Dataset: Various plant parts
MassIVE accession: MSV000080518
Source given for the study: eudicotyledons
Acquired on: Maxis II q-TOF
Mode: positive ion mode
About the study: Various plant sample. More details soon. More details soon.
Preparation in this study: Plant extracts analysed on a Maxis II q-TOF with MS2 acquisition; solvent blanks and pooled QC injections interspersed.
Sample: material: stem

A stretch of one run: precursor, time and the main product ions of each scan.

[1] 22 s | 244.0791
82.031 / 100, 85.029 / 20, 97.029 / 12, 124.038 / 18, 127.039 / 17, 145.049 / 9, 178.051 / 17, 208.058 / 10, 226.071 / 37, 244.080 / 33

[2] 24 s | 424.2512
119.086 / 33, 161.132 / 100, 177.127 / 45, 179.142 / 20, 191.142 / 21, 209.153 / 59, 225.148 / 38, 227.163 / 48, 243.158 / 43, 245.174 / 54

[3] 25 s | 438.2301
119.086 / 42, 159.116 / 18, 161.132 / 28, 177.127 / 26, 205.122 / 16, 223.132 / 30, 241.143 / 47, 257.137 / 24, 259.154 / 100, 260.157 / 16

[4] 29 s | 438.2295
119.085 / 50, 159.116 / 21, 161.131 / 33, 177.126 / 32, 205.121 / 17, 223.132 / 32, 241.143 / 50, 257.137 / 28, 259.153 / 100, 260.157 / 16

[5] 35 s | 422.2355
119.086 / 39, 159.116 / 41, 161.132 / 100, 177.125 / 90, 207.137 / 35, 209.153 / 52, 225.148 / 82, 227.162 / 42, 243.157 / 98, 245.173 / 46

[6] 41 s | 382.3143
72.084 / 3, 156.138 / 19, 157.141 / 2, 183.149 / 100, 184.151 / 11

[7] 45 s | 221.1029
83.024 / 96, 90.979 / 54, 129.081 / 100, 150.001 / 47, 168.114 / 65, 178.972 / 56, 180.092 / 53, 185.154 / 59, 193.002 / 54, 194.088 / 49

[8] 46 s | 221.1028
72.941 / 40, 114.938 / 35, 149.991 / 40, 161.063 / 44, 178.982 / 43, 183.177 / 35, 186.159 / 38, 192.995 / 100, 203.107 / 60, 204.175 / 36

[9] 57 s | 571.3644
117.071 / 3, 233.132 / 19, 234.135 / 4, 278.191 / 3, 294.184 / 100, 295.187 / 24, 296.192 / 3

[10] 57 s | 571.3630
233.130 / 15, 234.133 / 3, 278.191 / 4, 294.184 / 100, 295.187 / 22

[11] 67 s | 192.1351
72.049 / 1, 80.933 / 1, 100.076 / 3, 119.050 / 26, 120.053 / 2, 131.087 / 1, 132.087 / 1, 175.146 / 1, 176.064 / 1, 192.138 / 100

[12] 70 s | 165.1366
83.073 / 23, 84.084 / 12, 96.083 / 15, 97.082 / 6, 110.097 / 6, 121.105 / 9, 124.087 / 85, 138.128 / 100, 139.129 / 14, 165.135 / 19

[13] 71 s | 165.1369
82.068 / 28, 83.062 / 7, 83.078 / 16, 96.080 / 9, 124.087 / 58, 138.128 / 100, 139.129 / 8, 148.087 / 11, 149.065 / 7, 165.136 / 26

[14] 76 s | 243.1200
113.061 / 100, 137.134 / 16, 153.054 / 73, 156.137 / 28, 157.138 / 11, 169.086 / 13, 171.066 / 31, 183.145 / 93, 184.147 / 22, 227.161 / 11

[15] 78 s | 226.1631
82.067 / 17, 100.075 / 88, 101.075 / 17, 133.101 / 16, 153.056 / 81, 167.041 / 21, 191.141 / 17, 197.010 / 47, 209.140 / 100, 226.162 / 27

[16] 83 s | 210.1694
83.076 / 11, 84.083 / 9, 100.100 / 53, 121.101 / 7, 138.127 / 100, 150.935 / 13, 165.138 / 21, 168.075 / 6, 168.945 / 7, 210.166 / 7

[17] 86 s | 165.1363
83.073 / 17, 84.083 / 11, 110.098 / 15, 121.097 / 13, 121.961 / 7, 123.097 / 10, 124.087 / 93, 138.127 / 100, 139.131 / 9, 148.088 / 21

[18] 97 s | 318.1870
113.060 / 100, 114.063 / 9, 123.117 / 7, 236.174 / 38

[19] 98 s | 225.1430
83.022 / 13, 124.088 / 13, 127.073 / 14, 127.095 / 13, 149.132 / 46, 152.148 / 11, 168.044 / 13, 187.891 / 11, 207.058 / 25, 225.144 / 100

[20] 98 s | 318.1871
113.060 / 100, 114.063 / 9, 123.115 / 5, 171.099 / 2, 236.173 / 30, 243.160 / 3

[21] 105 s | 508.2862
121.102 / 4, 257.150 / 4, 285.184 / 5, 313.180 / 7, 331.187 / 7, 391.210 / 100, 392.213 / 27, 393.220 / 4, 431.244 / 20, 432.243 / 4

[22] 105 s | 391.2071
123.080 / 20, 135.081 / 26, 149.022 / 100, 167.032 / 30, 173.132 / 24, 201.125 / 20, 215.108 / 18, 285.183 / 23, 313.180 / 32, 391.207 / 95

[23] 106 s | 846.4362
119.086 / 38, 120.088 / 4, 135.080 / 8, 281.137 / 12, 415.211 / 100, 416.215 / 25, 417.215 / 4, 432.236 / 27, 433.242 / 7

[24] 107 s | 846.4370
119.086 / 29, 120.089 / 3, 135.080 / 7, 281.136 / 8, 415.211 / 100, 416.214 / 26, 417.217 / 4, 432.237 / 32, 433.240 / 8

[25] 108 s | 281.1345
90.980 / 19, 91.060 / 12, 107.085 / 20, 111.046 / 17, 135.080 / 100, 145.100 / 77, 205.126 / 26, 220.175 / 59, 220.204 / 17, 220.212 / 13

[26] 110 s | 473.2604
119.085 / 45, 269.098 / 9, 293.170 / 13, 329.923 / 10, 412.879 / 10, 413.259 / 28, 414.270 / 18, 415.220 / 12, 455.357 / 12, 473.258 / 100

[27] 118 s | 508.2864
187.110 / 3, 257.188 / 3, 267.172 / 5, 285.183 / 6, 313.178 / 7, 331.188 / 5, 391.211 / 100, 392.214 / 27, 431.241 / 17, 432.244 / 6

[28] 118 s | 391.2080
121.101 / 18, 135.080 / 20, 149.021 / 26, 149.095 / 27, 161.098 / 17, 173.129 / 17, 267.172 / 19, 285.181 / 21, 313.178 / 26, 391.210 / 100

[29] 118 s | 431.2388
83.050 / 20, 119.085 / 42, 187.108 / 23, 201.125 / 31, 215.142 / 17, 239.178 / 31, 257.187 / 21, 267.170 / 40, 285.183 / 35, 431.242 / 100

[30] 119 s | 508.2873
257.188 / 4, 267.173 / 5, 285.183 / 6, 313.178 / 7, 331.189 / 5, 391.211 / 100, 392.213 / 26, 393.216 / 5, 431.240 / 18, 432.243 / 5

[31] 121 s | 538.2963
241.122 / 6, 283.168 / 8, 311.165 / 6, 329.173 / 7, 343.190 / 7, 389.197 / 7, 421.220 / 100, 422.222 / 28, 461.255 / 14, 462.256 / 6

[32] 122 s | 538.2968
283.167 / 8, 311.164 / 6, 329.172 / 13, 343.193 / 8, 389.193 / 6, 403.206 / 6, 421.221 / 100, 422.223 / 27, 423.222 / 5, 461.254 / 17

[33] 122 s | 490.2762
191.105 / 71, 241.119 / 15, 253.120 / 17, 285.185 / 56, 295.169 / 37, 313.176 / 88, 314.178 / 22, 373.199 / 100, 374.205 / 18, 413.227 / 16

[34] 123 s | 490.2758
191.106 / 56, 241.121 / 13, 253.121 / 12, 285.184 / 34, 295.166 / 36, 313.179 / 61, 314.182 / 16, 373.200 / 100, 374.204 / 25, 413.231 / 13

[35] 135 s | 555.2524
109.102 / 3, 177.090 / 4, 395.180 / 12, 396.190 / 3, 495.234 / 100, 496.237 / 31, 497.244 / 5, 555.255 / 46

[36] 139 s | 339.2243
149.060 / 20, 167.072 / 100, 168.075 / 21, 177.125 / 15, 219.176 / 18, 248.138 / 27, 266.130 / 18, 296.152 / 21, 301.177 / 19, 303.237 / 15

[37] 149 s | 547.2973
83.051 / 29, 161.095 / 15, 267.173 / 26, 277.156 / 11, 285.185 / 9, 295.167 / 42, 313.178 / 27, 355.190 / 12, 415.210 / 10, 515.264 / 100

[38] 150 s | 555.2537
177.090 / 3, 395.183 / 9, 495.235 / 100, 496.238 / 32, 497.240 / 5, 555.256 / 50

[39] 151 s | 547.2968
83.051 / 36, 161.095 / 15, 267.172 / 31, 277.158 / 14, 285.183 / 12, 295.168 / 52, 313.178 / 34, 355.188 / 17, 373.197 / 10, 515.263 / 100

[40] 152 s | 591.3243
83.049 / 47, 102.090 / 56, 109.099 / 45, 177.090 / 71, 187.113 / 36, 203.145 / 32, 267.175 / 64, 295.168 / 74, 313.174 / 58, 515.254 / 100

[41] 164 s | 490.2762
225.127 / 10, 267.174 / 28, 277.157 / 11, 295.167 / 100, 296.167 / 19, 313.179 / 33, 314.182 / 10, 355.189 / 11, 373.198 / 10, 395.218 / 11

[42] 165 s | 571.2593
105.034 / 11, 295.166 / 10, 313.178 / 7, 351.154 / 13, 429.224 / 7, 451.208 / 100, 452.209 / 27, 511.229 / 87, 512.234 / 24, 537.251 / 13

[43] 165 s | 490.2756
83.052 / 10, 267.173 / 41, 277.156 / 13, 295.168 / 100, 296.171 / 29, 313.180 / 39, 314.180 / 12, 355.190 / 9, 373.199 / 9, 375.216 / 9

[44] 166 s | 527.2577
94.030 / 46, 95.050 / 100, 161.095 / 23, 249.161 / 23, 267.171 / 45, 277.156 / 26, 295.167 / 81, 313.180 / 43, 389.194 / 62, 527.257 / 59

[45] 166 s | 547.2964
283.167 / 17, 293.154 / 21, 313.178 / 16, 314.182 / 16, 389.193 / 18, 431.207 / 100, 432.216 / 17, 433.214 / 18, 484.243 / 16, 545.247 / 24

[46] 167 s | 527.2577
94.031 / 28, 95.050 / 100, 253.161 / 18, 267.173 / 41, 285.182 / 20, 295.167 / 64, 296.168 / 18, 313.175 / 29, 389.191 / 63, 527.264 / 70

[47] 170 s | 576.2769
95.013 / 57, 191.107 / 28, 225.126 / 48, 267.173 / 100, 277.155 / 25, 295.169 / 98, 313.178 / 46, 327.193 / 26, 527.228 / 98, 528.230 / 43

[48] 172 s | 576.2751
95.014 / 31, 225.124 / 41, 267.176 / 82, 285.186 / 26, 295.169 / 98, 313.180 / 40, 327.193 / 38, 355.191 / 30, 527.227 / 100, 528.236 / 36

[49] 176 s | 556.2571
83.051 / 2, 395.181 / 16, 396.186 / 4, 455.203 / 5, 473.254 / 5, 474.254 / 3, 495.235 / 100, 496.238 / 32, 497.239 / 6, 556.260 / 16

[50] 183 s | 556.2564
395.181 / 13, 396.186 / 4, 454.191 / 7, 455.200 / 5, 473.251 / 7, 495.235 / 100, 496.238 / 34, 497.241 / 6, 554.243 / 11, 556.260 / 19

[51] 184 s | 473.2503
83.052 / 28, 229.121 / 16, 229.157 / 25, 257.188 / 19, 267.174 / 28, 285.185 / 26, 293.152 / 15, 295.167 / 14, 313.180 / 35, 473.252 / 100

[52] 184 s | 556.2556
394.170 / 7, 395.180 / 15, 454.190 / 8, 455.200 / 7, 473.252 / 6, 495.236 / 100, 496.237 / 32, 497.239 / 6, 554.245 / 13, 556.259 / 16

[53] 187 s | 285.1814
183.118 / 22, 187.115 / 26, 197.129 / 31, 215.147 / 45, 217.122 / 19, 225.164 / 19, 243.137 / 22, 249.171 / 32, 267.176 / 34, 285.183 / 100

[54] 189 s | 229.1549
95.050 / 5, 110.103 / 4, 128.067 / 3, 145.102 / 2, 159.116 / 7, 187.110 / 100, 187.168 / 3, 188.111 / 10, 201.129 / 8, 229.157 / 20

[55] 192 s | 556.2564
395.181 / 15, 436.227 / 5, 437.232 / 6, 455.204 / 5, 473.254 / 5, 495.234 / 100, 496.237 / 34, 497.242 / 7, 554.244 / 6, 556.258 / 19

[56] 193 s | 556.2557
394.169 / 11, 395.181 / 18, 454.189 / 14, 455.198 / 9, 473.252 / 6, 495.235 / 100, 496.238 / 33, 497.239 / 7, 554.242 / 27, 556.256 / 16

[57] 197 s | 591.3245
118.085 / 92, 267.180 / 39, 283.174 / 39, 285.176 / 37, 293.157 / 44, 295.156 / 34, 373.088 / 57, 391.095 / 50, 433.224 / 36, 473.252 / 100

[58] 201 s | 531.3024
83.050 / 14, 249.163 / 10, 253.119 / 10, 267.171 / 21, 277.154 / 27, 295.166 / 100, 296.169 / 11, 313.176 / 48, 395.219 / 13, 455.239 / 12

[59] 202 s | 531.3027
249.158 / 10, 267.170 / 26, 277.155 / 25, 285.180 / 11, 295.165 / 100, 296.170 / 11, 313.176 / 59, 355.187 / 14, 395.221 / 14, 455.241 / 13

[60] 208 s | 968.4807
395.180 / 18, 396.182 / 5, 495.234 / 100, 496.235 / 29, 497.237 / 5

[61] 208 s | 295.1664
105.070 / 10, 161.094 / 100, 162.096 / 11, 203.103 / 44, 204.108 / 7, 221.114 / 21, 253.115 / 7, 267.172 / 9, 277.174 / 25, 295.164 / 70

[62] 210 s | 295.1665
105.070 / 5, 161.094 / 100, 162.095 / 21, 203.103 / 43, 204.109 / 10, 221.115 / 18, 238.113 / 6, 238.139 / 9, 277.173 / 26, 295.166 / 19

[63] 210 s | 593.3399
201.119 / 15, 267.177 / 19, 285.183 / 55, 295.161 / 24, 313.175 / 37, 331.188 / 35, 373.202 / 28, 433.217 / 100, 434.218 / 25, 475.261 / 24

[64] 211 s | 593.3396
187.105 / 11, 239.151 / 13, 239.173 / 11, 267.169 / 24, 285.179 / 23, 313.172 / 28, 373.197 / 24, 433.219 / 100, 434.221 / 19, 475.260 / 27

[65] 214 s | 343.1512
105.033 / 16, 158.041 / 2, 163.073 / 100, 164.076 / 11, 240.233 / 4

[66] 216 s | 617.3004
313.177 / 4, 395.178 / 18, 396.182 / 4, 455.196 / 7, 475.265 / 4, 497.247 / 100, 498.251 / 28, 499.257 / 4, 557.267 / 62, 558.270 / 20

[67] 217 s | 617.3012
395.177 / 18, 396.182 / 5, 455.205 / 8, 475.267 / 4, 497.246 / 100, 498.250 / 32, 499.254 / 5, 557.269 / 72, 558.272 / 26, 559.274 / 4

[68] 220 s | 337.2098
161.094 / 68, 162.099 / 9, 175.112 / 3, 203.104 / 50, 204.108 / 8, 207.110 / 5, 221.114 / 29, 235.166 / 8, 277.176 / 100, 278.179 / 19

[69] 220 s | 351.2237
82.089 / 6, 109.098 / 5, 195.119 / 7, 207.117 / 8, 218.769 / 7, 237.110 / 17, 265.189 / 5, 275.172 / 6, 293.170 / 100, 335.252 / 8

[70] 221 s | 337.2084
161.094 / 62, 162.100 / 4, 203.103 / 52, 204.105 / 4, 207.108 / 6, 221.114 / 26, 222.118 / 6, 235.168 / 8, 277.176 / 100, 278.181 / 18

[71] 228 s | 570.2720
83.050 / 5, 85.066 / 5, 149.095 / 6, 191.103 / 8, 409.194 / 24, 410.196 / 5, 509.247 / 100, 510.251 / 35, 511.251 / 7, 570.270 / 21

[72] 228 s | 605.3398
85.066 / 33, 149.100 / 30, 233.189 / 31, 295.167 / 29, 312.199 / 24, 487.191 / 39, 514.212 / 43, 546.240 / 100, 547.243 / 82, 548.230 / 31

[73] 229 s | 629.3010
85.067 / 3, 191.104 / 5, 409.193 / 11, 410.199 / 4, 509.248 / 78, 509.312 / 3, 510.248 / 29, 569.268 / 100, 570.272 / 39, 571.274 / 6

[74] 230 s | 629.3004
83.051 / 3, 85.066 / 4, 149.096 / 4, 191.103 / 6, 409.196 / 11, 509.246 / 67, 510.252 / 22, 569.268 / 100, 570.272 / 40, 571.275 / 7

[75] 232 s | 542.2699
105.033 / 99, 283.165 / 32, 291.122 / 15, 293.149 / 11, 311.161 / 32, 329.177 / 13, 343.184 / 12, 371.181 / 10, 493.217 / 100, 494.222 / 31

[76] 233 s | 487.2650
83.051 / 100, 267.171 / 48, 271.168 / 10, 285.184 / 16, 295.167 / 40, 313.175 / 37, 327.191 / 36, 345.201 / 16, 387.206 / 11, 487.266 / 31

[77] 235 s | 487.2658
83.050 / 100, 225.125 / 16, 267.171 / 44, 285.182 / 18, 295.166 / 38, 313.176 / 31, 327.195 / 26, 345.203 / 16, 387.212 / 16, 487.266 / 29

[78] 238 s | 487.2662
83.051 / 100, 225.125 / 17, 267.172 / 46, 285.182 / 14, 295.167 / 32, 313.176 / 32, 327.192 / 29, 345.203 / 14, 387.212 / 16, 487.266 / 25

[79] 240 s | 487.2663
83.051 / 100, 225.124 / 18, 267.171 / 52, 285.182 / 14, 295.166 / 41, 313.177 / 36, 327.192 / 34, 345.204 / 17, 387.212 / 20, 487.266 / 38

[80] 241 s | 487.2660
83.050 / 100, 225.125 / 19, 267.172 / 58, 285.183 / 17, 295.167 / 38, 313.177 / 35, 327.192 / 30, 345.203 / 18, 387.213 / 21, 487.267 / 33

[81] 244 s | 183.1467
72.083 / 49, 85.067 / 3, 97.971 / 5, 127.046 / 3, 141.956 / 3, 156.137 / 100, 157.138 / 5, 157.163 / 2, 183.147 / 41

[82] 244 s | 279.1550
149.023 / 100, 150.025 / 10, 167.035 / 4, 233.131 / 5

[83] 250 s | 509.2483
105.034 / 100, 106.040 / 12, 239.177 / 14, 267.174 / 52, 295.165 / 38, 313.177 / 17, 327.190 / 30, 345.200 / 17, 387.215 / 15, 509.256 / 18

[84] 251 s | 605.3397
83.054 / 49, 161.092 / 28, 191.108 / 21, 242.275 / 39, 253.128 / 26, 267.171 / 63, 277.163 / 22, 295.169 / 100, 313.170 / 28, 547.210 / 41

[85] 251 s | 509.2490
105.034 / 100, 225.124 / 10, 239.180 / 8, 267.172 / 37, 268.173 / 9, 285.182 / 9, 295.167 / 18, 313.179 / 10, 327.194 / 18, 509.252 / 9

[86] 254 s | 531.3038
83.051 / 6, 237.128 / 6, 267.169 / 16, 277.161 / 8, 295.169 / 31, 313.178 / 100, 313.210 / 8, 314.179 / 12, 473.253 / 10, 531.305 / 34

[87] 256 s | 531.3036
95.055 / 6, 139.113 / 5, 253.122 / 5, 267.172 / 20, 295.167 / 42, 313.178 / 100, 313.222 / 7, 314.179 / 9, 473.250 / 9, 531.303 / 46

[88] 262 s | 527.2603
95.050 / 100, 161.095 / 20, 187.111 / 15, 249.162 / 17, 253.160 / 14, 267.172 / 38, 295.168 / 40, 313.176 / 35, 355.185 / 16, 527.263 / 35

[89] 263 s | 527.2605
95.050 / 100, 149.097 / 12, 161.097 / 14, 239.140 / 15, 249.162 / 17, 267.171 / 33, 277.155 / 15, 295.166 / 49, 313.177 / 31, 527.259 / 36

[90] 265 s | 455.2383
83.052 / 41, 251.144 / 44, 266.133 / 28, 267.174 / 100, 277.157 / 25, 295.168 / 91, 296.168 / 21, 313.175 / 29, 382.219 / 96, 395.217 / 23

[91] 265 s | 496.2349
313.181 / 12, 314.181 / 35, 315.185 / 39, 316.186 / 37, 317.189 / 17, 335.158 / 38, 395.181 / 88, 396.185 / 24, 435.212 / 11, 496.238 / 100

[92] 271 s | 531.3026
267.175 / 33, 280.151 / 58, 295.167 / 66, 296.180 / 22, 298.162 / 23, 313.176 / 100, 314.177 / 19, 435.363 / 13, 452.390 / 26, 531.309 / 22

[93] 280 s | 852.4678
337.175 / 11, 338.180 / 2, 437.229 / 100, 438.232 / 29, 439.234 / 5

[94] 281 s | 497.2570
337.175 / 19, 338.181 / 4, 437.229 / 100, 438.232 / 28, 439.237 / 4

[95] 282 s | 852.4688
337.175 / 12, 338.179 / 2, 437.229 / 100, 438.232 / 30, 439.234 / 5

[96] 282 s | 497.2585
337.175 / 17, 338.179 / 4, 437.228 / 100, 437.290 / 4, 438.232 / 29, 439.237 / 4

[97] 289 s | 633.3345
83.050 / 23, 124.038 / 39, 267.172 / 66, 285.182 / 20, 295.167 / 70, 313.178 / 65, 355.187 / 20, 475.229 / 75, 515.261 / 100, 516.262 / 22

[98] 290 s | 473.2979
237.125 / 14, 251.174 / 7, 269.193 / 7, 279.173 / 100, 280.174 / 19, 282.167 / 6, 295.168 / 9, 297.183 / 22, 313.180 / 13, 379.226 / 5

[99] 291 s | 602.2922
121.028 / 100, 122.030 / 11, 161.095 / 10, 267.172 / 20, 295.167 / 17, 313.177 / 16, 327.194 / 7, 355.187 / 7, 553.237 / 24, 554.242 / 8

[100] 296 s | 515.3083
83.050 / 5, 195.114 / 5, 237.129 / 7, 267.173 / 5, 279.173 / 100, 280.176 / 15, 295.167 / 5, 297.182 / 13, 513.280 / 7, 515.316 / 19

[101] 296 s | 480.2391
123.042 / 2, 175.111 / 5, 319.166 / 23, 320.169 / 5, 379.186 / 100, 380.189 / 26, 381.192 / 3, 419.216 / 10, 420.222 / 2, 480.243 / 88

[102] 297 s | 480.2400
175.111 / 7, 250.095 / 2, 319.166 / 23, 320.171 / 3, 379.186 / 100, 380.189 / 30, 381.198 / 3, 419.218 / 9, 420.220 / 4, 480.242 / 90

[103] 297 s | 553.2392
121.028 / 100, 122.031 / 15, 161.096 / 25, 187.108 / 11, 267.171 / 21, 277.158 / 15, 285.184 / 13, 295.168 / 34, 313.179 / 16, 553.236 / 20

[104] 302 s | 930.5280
237.125 / 12, 279.173 / 100, 280.176 / 20, 297.183 / 20, 339.194 / 5, 357.204 / 8, 379.225 / 9, 457.257 / 13, 474.285 / 46, 475.286 / 13

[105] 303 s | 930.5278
237.126 / 13, 279.173 / 100, 280.176 / 21, 297.183 / 18, 339.194 / 4, 357.204 / 8, 379.223 / 9, 457.257 / 13, 474.284 / 47, 475.287 / 14

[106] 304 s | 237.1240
134.930 / 2, 140.067 / 2, 147.960 / 2, 163.115 / 2, 193.103 / 3, 194.109 / 8, 195.112 / 2, 209.130 / 22, 222.103 / 8, 237.126 / 100

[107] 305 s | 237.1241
77.036 / 3, 163.115 / 4, 176.954 / 4, 194.108 / 4, 194.136 / 4, 209.134 / 14, 215.006 / 3, 220.069 / 3, 222.096 / 10, 237.126 / 100

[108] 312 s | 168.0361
108.050 / 11, 124.089 / 20, 125.087 / 17, 126.081 / 27, 150.088 / 15, 151.013 / 100, 151.096 / 32, 152.003 / 21, 152.084 / 12, 168.037 / 60

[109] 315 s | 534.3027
83.050 / 98, 213.126 / 24, 241.156 / 20, 269.187 / 44, 279.173 / 35, 297.183 / 100, 298.188 / 24, 315.191 / 33, 357.204 / 24, 457.256 / 53

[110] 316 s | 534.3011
83.051 / 100, 199.111 / 18, 213.128 / 24, 269.186 / 55, 279.173 / 33, 297.184 / 93, 298.186 / 28, 315.193 / 31, 357.203 / 19, 457.257 / 43

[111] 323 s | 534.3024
83.051 / 83, 199.110 / 22, 213.127 / 19, 241.157 / 17, 269.187 / 38, 279.172 / 31, 297.183 / 100, 315.195 / 30, 357.207 / 22, 457.258 / 53

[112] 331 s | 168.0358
109.066 / 14, 124.087 / 23, 125.077 / 9, 126.064 / 8, 127.043 / 8, 146.027 / 7, 150.060 / 27, 151.011 / 100, 151.103 / 8, 168.038 / 34

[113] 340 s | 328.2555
97.103 / 14, 121.980 / 9, 138.091 / 52, 155.950 / 8, 156.102 / 100, 194.119 / 10, 241.152 / 8, 248.092 / 10, 265.249 / 9, 313.178 / 39

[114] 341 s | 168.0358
104.961 / 10, 109.000 / 18, 110.054 / 12, 110.102 / 12, 125.090 / 36, 151.009 / 100, 151.088 / 19, 152.006 / 10, 152.026 / 10, 168.033 / 41

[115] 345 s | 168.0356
93.083 / 10, 108.055 / 7, 108.999 / 6, 121.099 / 7, 125.090 / 10, 140.100 / 7, 149.023 / 6, 151.013 / 100, 151.059 / 10, 168.036 / 22

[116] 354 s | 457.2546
83.051 / 31, 208.133 / 65, 226.142 / 58, 266.138 / 47, 268.152 / 100, 269.188 / 33, 279.170 / 21, 297.181 / 35, 315.193 / 20, 378.262 / 34

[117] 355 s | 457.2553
83.052 / 44, 208.132 / 46, 226.140 / 36, 266.138 / 40, 268.151 / 100, 269.188 / 73, 279.170 / 49, 297.184 / 58, 315.193 / 35, 378.264 / 20

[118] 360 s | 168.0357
84.964 / 9, 85.065 / 11, 109.001 / 10, 125.085 / 13, 130.091 / 10, 151.009 / 100, 151.075 / 14, 151.096 / 24, 152.016 / 13, 168.035 / 40
